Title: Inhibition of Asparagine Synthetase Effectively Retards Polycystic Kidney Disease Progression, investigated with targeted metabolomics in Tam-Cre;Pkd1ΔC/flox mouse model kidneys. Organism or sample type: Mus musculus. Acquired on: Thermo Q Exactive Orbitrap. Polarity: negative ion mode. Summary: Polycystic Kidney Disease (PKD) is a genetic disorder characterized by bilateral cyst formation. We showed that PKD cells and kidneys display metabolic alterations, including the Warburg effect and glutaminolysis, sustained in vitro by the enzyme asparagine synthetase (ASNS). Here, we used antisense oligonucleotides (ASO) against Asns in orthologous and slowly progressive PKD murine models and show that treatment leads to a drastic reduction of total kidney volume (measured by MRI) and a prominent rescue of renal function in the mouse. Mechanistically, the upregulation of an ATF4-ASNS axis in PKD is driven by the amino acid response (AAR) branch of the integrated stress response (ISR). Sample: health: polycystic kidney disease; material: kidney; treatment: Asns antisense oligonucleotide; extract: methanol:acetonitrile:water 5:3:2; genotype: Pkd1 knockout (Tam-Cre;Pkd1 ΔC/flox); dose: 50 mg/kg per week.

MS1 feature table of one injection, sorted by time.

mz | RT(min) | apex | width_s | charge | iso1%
85.171 | 3.75 | 6.9e4 | 1 | - | -
301.166 | 3.75 | 6.6e4 | 3 | - | -
297.120 | 3.75 | 6.2e4 | 10 | - | -
785.670 | 3.75 | 6.1e4 | 4 | - | -
156.001 | 3.75 | 5.8e4 | 4 | - | -
597.368 | 3.75 | 5.5e4 | 4 | - | -
205.072 | 3.75 | 5.4e4 | 4 | - | -
804.576 | 3.75 | 5.8e5 | 3 | 1 | 56
747.566 | 3.75 | 5.1e5 | 5 | 1 | 49
848.581 | 3.75 | 4.9e5 | 2 | 1 | 54
816.576 | 3.75 | 4.0e5 | 2 | 1 | 43
701.594 | 3.75 | 3.5e5 | 4 | - | -
854.592 | 3.75 | 3.2e5 | 2 | 1 | 48
808.550 | 3.75 | 3.0e5 | 3 | 1 | 51
449.294 | 3.75 | 2.9e5 | 4 | - | -
617.482 | 3.75 | 2.8e5 | 4 | - | -
814.560 | 3.75 | 1.8e5 | 2 | 1 | 39
816.532 | 3.75 | 1.8e5 | 3 | 1 | 47
528.273 | 3.75 | 1.6e5 | 2 | - | -
890.592 | 3.75 | 1.6e5 | 2 | 1 | 47
892.608 | 3.75 | 1.6e5 | 1 | 1 | 42
821.566 | 3.75 | 1.5e5 | 2 | - | -
687.578 | 3.75 | 1.5e5 | 2 | 1 | 45
820.563 | 3.75 | 1.4e5 | 2 | - | -
737.537 | 3.75 | 1.3e5 | 2 | 1 | 41
93.398 | 3.75 | 1.2e5 | 2 | - | -
792.576 | 3.75 | 1.2e5 | 2 | 1 | 55
794.547 | 3.75 | 1.1e5 | 3 | - | -
96.065 | 3.75 | 1.1e5 | 2 | - | -
547.422 | 3.75 | 1.0e5 | 4 | - | -
874.597 | 3.75 | 9.5e4 | 2 | 1 | 82
800.545 | 3.75 | 9.4e4 | 1 | - | -
223.028 | 3.75 | 9.3e4 | 4 | - | -
199.098 | 3.75 | 8.3e4 | 5 | - | -
84.621 | 3.75 | 8.3e4 | 4 | - | -
315.145 | 3.75 | 8.0e4 | 4 | - | -
93.846 | 3.75 | 7.4e4 | 2 | - | -
171.048 | 3.75 | 7.2e4 | 8 | - | -
663.488 | 3.75 | 6.9e4 | 1 | - | -
90.955 | 3.75 | 5.8e4 | 1 | - | -
798.521 | 3.75 | 5.6e4 | 4 | - | -
411.170 | 3.76 | 2.0e5 | 2 | - | -
759.566 | 3.76 | 2.0e5 | 5 | 1 | 52
173.082 | 3.76 | 1.9e5 | 4 | - | -
834.566 | 3.76 | 1.6e5 | 3 | 1 | 69
579.358 | 3.76 | 1.5e5 | 3 | - | -
134.047 | 3.76 | 9.8e4 | 9 | - | -
912.576 | 3.76 | 9.2e4 | 2 | - | -
745.550 | 3.76 | 6.9e4 | 3 | - | -
524.278 | 3.76 | 6.3e4 | 2 | - | -
357.123 | 3.76 | 5.3e4 | 2 | - | -
187.098 | 3.77 | 2.0e5 | 4 | - | -
568.362 | 3.77 | 1.8e5 | 3 | 1 | 36
153.869 | 3.77 | 1.4e5 | 2 | - | -
554.346 | 3.77 | 1.3e5 | 4 | 1 | 30
582.378 | 3.77 | 7.0e4 | 5 | - | -
155.866 | 3.77 | 1.2e5 | 1 | - | -
484.364 | 3.77 | 1.0e5 | 4 | - | -
221.801 | 3.77 | 5.3e4 | 1 | - | -
450.359 | 3.78 | 5.7e5 | 2 | 1 | 28
436.343 | 3.78 | 3.4e5 | 2 | 1 | 29
160.936 | 3.78 | 3.4e5 | 2 | - | -
588.331 | 3.78 | 2.0e5 | 1 | - | -
422.328 | 3.78 | 1.5e5 | 2 | 1 | 31
144.923 | 3.78 | 8.0e4 | 3 | - | -
223.798 | 3.78 | 6.4e4 | 2 | - | -
234.976 | 3.78 | 3.0e5 | 2 | - | -
236.971 | 3.78 | 1.3e5 | 1 | - | -
235.974 | 3.78 | 1.3e5 | 1 | - | -
217.003 | 3.78 | 1.1e5 | 1 | - | -
125.900 | 3.78 | 8.6e4 | 5 | - | -
290.187 | 3.78 | 5.7e4 | 1 | - | -
612.331 | 3.78 | 2.4e5 | 1 | 1 | 30
119.035 | 3.78 | 1.7e5 | 12 | - | -
157.087 | 3.78 | 1.6e5 | 5 | - | -
162.931 | 3.78 | 1.6e5 | 1 | - | -
156.991 | 3.78 | 1.6e5 | 3 | - | -
229.144 | 3.78 | 7.6e4 | 2 | - | -
315.181 | 3.78 | 6.9e4 | 2 | - | -
171.103 | 3.79 | 3.1e5 | 5 | - | -
185.118 | 3.79 | 1.0e5 | 2 | - | -
243.160 | 3.79 | 7.8e4 | 2 | - | -
173.118 | 3.79 | 7.7e4 | 4 | - | -
526.315 | 3.79 | 5.7e4 | 1 | - | -
280.866 | 3.79 | 2.4e5 | 1 | - | -
418.810 | 3.79 | 2.4e5 | 1 | - | -
242.176 | 3.79 | 2.1e5 | 2 | - | -
201.893 | 3.79 | 2.0e5 | 1 | - | -
240.908 | 3.79 | 1.4e5 | 2 | - | -
180.941 | 3.79 | 1.4e5 | 1 | - | -
318.885 | 3.79 | 1.1e5 | 1 | - | -
279.870 | 3.79 | 1.1e5 | 2 | - | -
258.918 | 3.79 | 7.8e4 | 1 | - | -
478.294 | 3.80 | 6.2e5 | 2 | 1 | 26
278.870 | 3.80 | 5.8e5 | 2 | - | -
96.960 | 3.80 | 5.1e5 | 2 | - | -
356.848 | 3.80 | 3.2e5 | 2 | 1 | 27
416.814 | 3.80 | 1.6e5 | 1 | - | -
238.912 | 3.80 | 1.6e5 | 2 | - | -
176.949 | 3.80 | 1.5e5 | 2 | - | -
281.249 | 3.80 | 1.4e5 | 5 | - | -
178.945 | 3.80 | 1.2e5 | 2 | - | -
96.976 | 3.80 | 1.1e5 | 3 | - | -
156.997 | 3.80 | 8.6e4 | 2 | - | -
292.899 | 3.80 | 8.1e4 | 1 | - | -
436.821 | 3.80 | 8.0e4 | 1 | - | -
311.169 | 3.80 | 7.3e4 | 2 | - | -
199.134 | 3.80 | 6.7e4 | 2 | - | -
301.907 | 3.80 | 6.5e4 | 1 | - | -
239.912 | 3.80 | 6.4e4 | 2 | - | -
256.922 | 3.80 | 5.3e4 | 1 | - | -
98.972 | 3.80 | 5.3e5 | 2 | - | -
277.874 | 3.80 | 4.2e5 | 2 | - | -
199.897 | 3.80 | 2.6e5 | 2 | - | -
354.852 | 3.80 | 2.5e5 | 2 | 1 | 25
88.988 | 3.80 | 2.3e5 | 4 | - | -
213.150 | 3.80 | 1.8e5 | 1 | - | -
191.020 | 3.80 | 1.4e5 | 4 | - | -
236.916 | 3.80 | 1.1e5 | 1 | - | -
592.326 | 3.80 | 9.9e4 | 1 | - | -
290.903 | 3.80 | 7.6e4 | 1 | - | -
630.341 | 3.80 | 6.7e4 | 1 | - | -
158.993 | 3.80 | 6.3e4 | 2 | - | -
227.165 | 3.80 | 5.9e4 | 2 | - | -
143.108 | 3.81 | 9.8e4 | 4 | - | -
133.014 | 3.81 | 7.7e4 | 6 | - | -
352.856 | 3.81 | 6.9e4 | 2 | - | -
204.904 | 3.81 | 6.4e4 | 2 | - | -
279.233 | 3.81 | 1.8e5 | 3 | 1 | 23
161.914 | 3.81 | 1.4e5 | 6 | - | -
575.104 | 3.81 | 5.7e4 | 3 | - | -
157.123 | 3.82 | 3.8e5 | 2 | 1 | 7
160.893 | 3.82 | 2.1e5 | 14 | - | -
159.894 | 3.82 | 1.6e5 | 21 | - | -
156.895 | 3.82 | 1.6e5 | 8 | - | -
274.879 | 3.82 | 1.5e5 | 5 | - | -
197.901 | 3.82 | 1.2e5 | 2 | - | -
161.894 | 3.82 | 1.0e5 | 37 | - | -
239.871 | 3.82 | 6.7e4 | 18 | - | -
594.341 | 3.82 | 2.8e5 | 1 | - | -
482.349 | 3.82 | 1.5e5 | 2 | 1 | 30
237.871 | 3.82 | 1.3e5 | 18 | - | -
763.561 | 3.82 | 9.9e4 | 5 | 1 | 62
295.130 | 3.82 | 8.9e4 | 4 | - | -
842.555 | 3.82 | 8.4e4 | 4 | - | -
236.870 | 3.82 | 7.7e4 | 18 | - | -
299.044 | 3.82 | 6.8e4 | 8 | - | -
312.856 | 3.82 | 5.6e4 | 2 | - | -
154.947 | 3.82 | 5.5e4 | 5 | - | -
588.331 | 3.82 | 2.8e5 | 2 | 1 | 37
162.893 | 3.82 | 2.7e5 | 6 | - | -
564.331 | 3.82 | 2.2e5 | 2 | 1 | 27
240.871 | 3.82 | 1.9e5 | 18 | - | -
172.958 | 3.82 | 1.7e5 | 17 | - | -
234.872 | 3.82 | 1.3e5 | 18 | - | -
158.893 | 3.82 | 9.9e4 | 43 | - | -
255.197 | 3.82 | 7.2e4 | 1 | - | -
171.139 | 3.83 | 2.9e5 | 1 | 1 | 11
608.357 | 3.83 | 2.1e5 | 1 | 1 | 40
604.326 | 3.83 | 1.5e5 | 2 | 1 | 36
580.326 | 3.83 | 1.5e5 | 2 | 1 | 33
552.331 | 3.83 | 1.1e5 | 2 | 1 | 27
866.556 | 3.83 | 6.0e4 | 4 | 1 | 67
369.301 | 3.83 | 5.7e4 | 4 | - | -
238.870 | 3.83 | 1.3e5 | 18 | - | -
632.357 | 3.83 | 5.7e4 | 1 | - | -
634.373 | 3.84 | 1.5e5 | 1 | - | -
378.242 | 3.84 | 1.1e5 | 2 | 1 | 21
271.228 | 3.84 | 5.6e4 | 4 | - | -
580.363 | 3.84 | 9.9e4 | 1 | - | -
269.212 | 3.84 | 7.3e4 | 6 | - | -
185.155 | 3.84 | 6.8e4 | 4 | - | -
80.917 | 3.85 | 5.0e5 | 8 | - | -
118.927 | 3.85 | 2.2e5 | 8 | - | -
316.890 | 3.85 | 1.7e5 | 18 | - | -
339.003 | 3.85 | 1.4e5 | 6 | 1 | 21
846.587 | 3.85 | 5.5e4 | 4 | - | -
96.970 | 3.86 | 2.4e5 | 11 | - | -
648.388 | 3.86 | 8.2e4 | 1 | - | -
196.904 | 3.86 | 6.6e4 | 7 | - | -
192.911 | 3.87 | 3.0e5 | 7 | - | -
272.883 | 3.87 | 5.6e5 | 8 | - | -
199.170 | 3.87 | 1.1e5 | 2 | - | -
273.883 | 3.87 | 1.1e5 | 8 | - | -
126.965 | 3.88 | 5.5e5 | 2 | - | -
141.017 | 3.89 | 4.2e5 | 2 | - | -
176.895 | 3.89 | 9.4e4 | 6 | - | -
594.341 | 3.89 | 1.4e5 | 2 | 1 | 35
94.981 | 3.90 | 5.2e5 | 6 | - | -
196.895 | 3.90 | 7.7e4 | 16 | - | -
126.965 | 3.91 | 5.7e5 | 2 | - | -
341.197 | 3.91 | 6.6e4 | 22 | 1 | 23
140.012 | 3.91 | 5.3e4 | 15 | - | -
155.002 | 3.91 | 5.2e5 | 5 | - | -
141.017 | 3.91 | 4.0e5 | 2 | - | -
214.859 | 3.91 | 3.2e5 | 14 | - | -
218.852 | 3.91 | 1.6e5 | 14 | - | -
94.981 | 3.91 | 5.6e5 | 2 | - | -
242.873 | 3.91 | 6.9e4 | 18 | - | -
162.893 | 3.92 | 2.1e5 | 3 | - | -
